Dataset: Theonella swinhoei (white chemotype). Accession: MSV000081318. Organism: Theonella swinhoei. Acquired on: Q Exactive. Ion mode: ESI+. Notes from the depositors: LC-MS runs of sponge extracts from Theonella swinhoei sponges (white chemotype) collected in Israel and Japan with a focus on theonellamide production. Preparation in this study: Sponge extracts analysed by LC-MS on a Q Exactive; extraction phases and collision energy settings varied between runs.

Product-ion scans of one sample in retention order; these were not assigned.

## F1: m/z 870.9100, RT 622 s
851.401 645
852.400 400
853.420 309
854.403 272
855.406 311
861.401 150
861.902 175
862.411 265
862.916 215
863.398 999
863.898 778
864.400 389
869.409 442
870.909 903

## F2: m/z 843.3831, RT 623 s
127.098 39
825.866 57
826.368 64
826.868 36
827.367 136
827.869 66
828.443 40
834.380 999
834.881 967
835.380 753
835.880 359
836.376 222
836.877 113
843.377 343

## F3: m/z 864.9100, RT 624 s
845.461 700
846.466 518
847.445 866
848.397 999
848.895 712
849.399 353
855.401 302
855.903 354
856.398 331
856.898 267
857.396 709
857.897 513
858.396 125
864.904 141

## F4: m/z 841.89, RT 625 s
825.865 43
832.875 35
833.381 45
833.873 43
834.380 999
834.880 674
835.378 128
841.888 558

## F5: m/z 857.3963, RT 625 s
801.394 103
841.386 818
841.888 700
842.385 484
842.888 229
843.375 98
848.896 867
849.395 999
849.895 633
850.391 726
850.891 529
851.389 386
851.888 193
852.386 85

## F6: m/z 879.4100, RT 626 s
815.416 505
816.419 241
848.395 199
860.440 169
861.433 286
862.409 232
863.419 319
870.409 999
870.906 997
871.408 967
871.908 504
872.404 267
877.481 861
879.411 957

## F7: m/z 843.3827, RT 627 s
825.864 57
826.367 49
826.870 40
827.367 65
828.429 43
833.875 45
834.379 964
834.880 999
835.380 628
835.878 333
836.377 144
836.879 41
841.385 236
843.378 374

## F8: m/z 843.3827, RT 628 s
787.375 38
825.869 53
826.365 46
826.861 43
827.365 76
827.864 59
828.439 52
834.380 999
834.881 872
835.380 646
835.880 387
836.378 173
836.879 77
843.376 372

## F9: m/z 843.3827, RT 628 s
787.384 60
825.866 71
826.362 65
827.360 83
827.872 104
828.445 53
834.380 976
834.881 999
835.379 770
835.879 394
836.377 208
836.879 99
837.380 47
843.378 385

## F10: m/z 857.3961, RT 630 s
801.402 190
841.385 745
841.887 862
842.385 586
842.886 444
843.392 164
848.896 115
849.396 966
849.895 805
850.391 999
850.888 768
851.390 496
851.888 222
852.383 102

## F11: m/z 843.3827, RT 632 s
130.086 52
272.160 56
425.239 123
825.863 63
826.868 56
827.368 70
828.437 62
834.378 988
834.880 999
835.379 689
835.879 320
836.376 156
836.871 83
843.378 438

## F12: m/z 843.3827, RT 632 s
425.239 120
787.386 87
825.864 64
826.372 58
827.352 69
827.873 76
828.444 84
834.379 903
834.880 999
835.379 652
835.878 340
836.376 184
836.876 66
843.378 374

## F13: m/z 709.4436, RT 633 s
102.068 95
113.060 35
117.091 56
124.080 72
131.070 79
133.086 999
134.089 59
146.094 49
155.099 87
164.105 45
175.096 46
177.112 405
199.125 89
221.138 116

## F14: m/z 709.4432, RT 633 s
102.068 101
113.060 36
117.091 65
124.081 88
131.070 90
133.086 999
134.089 64
146.093 69
155.099 122
175.096 58
177.112 379
178.116 37
199.125 93
221.138 108

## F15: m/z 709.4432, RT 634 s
102.068 107
117.091 62
124.080 88
131.070 82
133.086 999
134.089 70
146.093 50
155.099 93
164.104 43
175.096 53
177.112 417
199.125 80
221.138 115
283.174 34

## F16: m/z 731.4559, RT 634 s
102.068 102
113.060 49
117.091 52
124.080 113
131.070 102
133.086 999
134.089 60
146.094 56
155.099 123
164.104 36
175.097 59
177.112 434
199.124 107
221.138 92

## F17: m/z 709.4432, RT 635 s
102.068 101
113.060 31
117.091 65
124.081 79
131.070 85
133.086 999
134.089 65
146.094 56
155.099 123
164.104 41
175.096 55
177.112 422
199.125 89
221.138 108

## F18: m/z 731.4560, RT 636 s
102.068 121
117.091 61
124.080 91
131.070 79
133.086 999
134.089 55
146.093 51
155.099 104
164.104 52
175.096 58
177.112 413
178.115 35
199.125 90
221.138 102

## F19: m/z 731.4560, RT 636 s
102.068 104
117.091 71
124.081 83
131.070 93
133.086 999
134.089 74
146.094 46
155.099 118
164.104 44
175.096 62
177.112 410
178.115 40
199.125 60
221.138 98

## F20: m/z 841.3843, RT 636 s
127.098 50
130.086 42
425.238 131
825.864 50
826.367 57
828.443 77
833.388 52
833.869 46
834.380 999
834.881 989
835.379 607
835.880 328
836.378 153
836.887 43

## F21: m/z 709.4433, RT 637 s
102.068 113
113.060 34
117.091 55
124.080 82
131.070 76
133.086 999
134.089 67
146.094 54
155.099 98
164.104 41
175.096 49
177.112 364
199.125 69
221.138 95

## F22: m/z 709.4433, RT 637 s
102.068 130
113.060 32
117.091 61
124.081 92
131.070 84
133.086 999
134.089 72
146.094 51
155.099 97
164.104 38
175.096 60
177.112 394
199.125 76
221.137 103

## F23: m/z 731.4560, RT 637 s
102.068 100
113.060 41
117.091 56
124.080 105
131.070 88
133.086 999
134.089 71
146.093 61
155.099 137
164.104 41
175.096 57
177.112 409
199.125 85
221.138 99

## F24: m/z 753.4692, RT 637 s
113.060 41
117.091 72
124.081 90
131.070 98
133.086 999
134.089 60
146.093 49
155.099 103
164.104 43
175.096 57
177.112 403
178.115 30
199.124 73
221.138 87

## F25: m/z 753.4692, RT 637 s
113.060 44
117.091 64
124.081 92
131.070 73
133.086 999
134.089 59
146.093 60
155.098 119
164.104 46
175.096 63
177.112 381
178.115 37
199.125 58
221.138 100

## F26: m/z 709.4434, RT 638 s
102.068 110
113.060 35
117.091 74
124.080 106
131.070 81
133.086 999
134.089 63
146.093 62
155.098 117
175.096 44
177.112 383
178.115 37
199.125 83
221.138 94

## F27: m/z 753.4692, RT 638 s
113.060 37
117.091 62
124.081 90
131.070 99
133.086 999
134.089 74
146.093 53
155.099 95
164.104 41
175.096 61
177.112 400
178.115 47
199.125 71
221.138 101

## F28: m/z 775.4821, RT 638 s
113.060 41
117.091 65
124.081 74
131.070 86
133.086 999
134.089 71
146.093 65
155.099 135
164.104 37
175.096 75
177.112 440
199.124 70
221.138 119
283.174 42

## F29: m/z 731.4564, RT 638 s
102.068 108
113.060 35
117.091 61
124.080 104
131.070 89
133.086 999
134.089 73
146.093 54
155.098 92
164.104 33
175.096 48
177.112 364
199.125 90
221.138 99

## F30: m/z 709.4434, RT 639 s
102.068 104
117.091 63
124.081 117
131.070 82
133.086 999
134.089 51
146.093 59
155.099 111
164.104 41
168.107 42
175.096 71
177.112 412
199.125 77
221.138 106
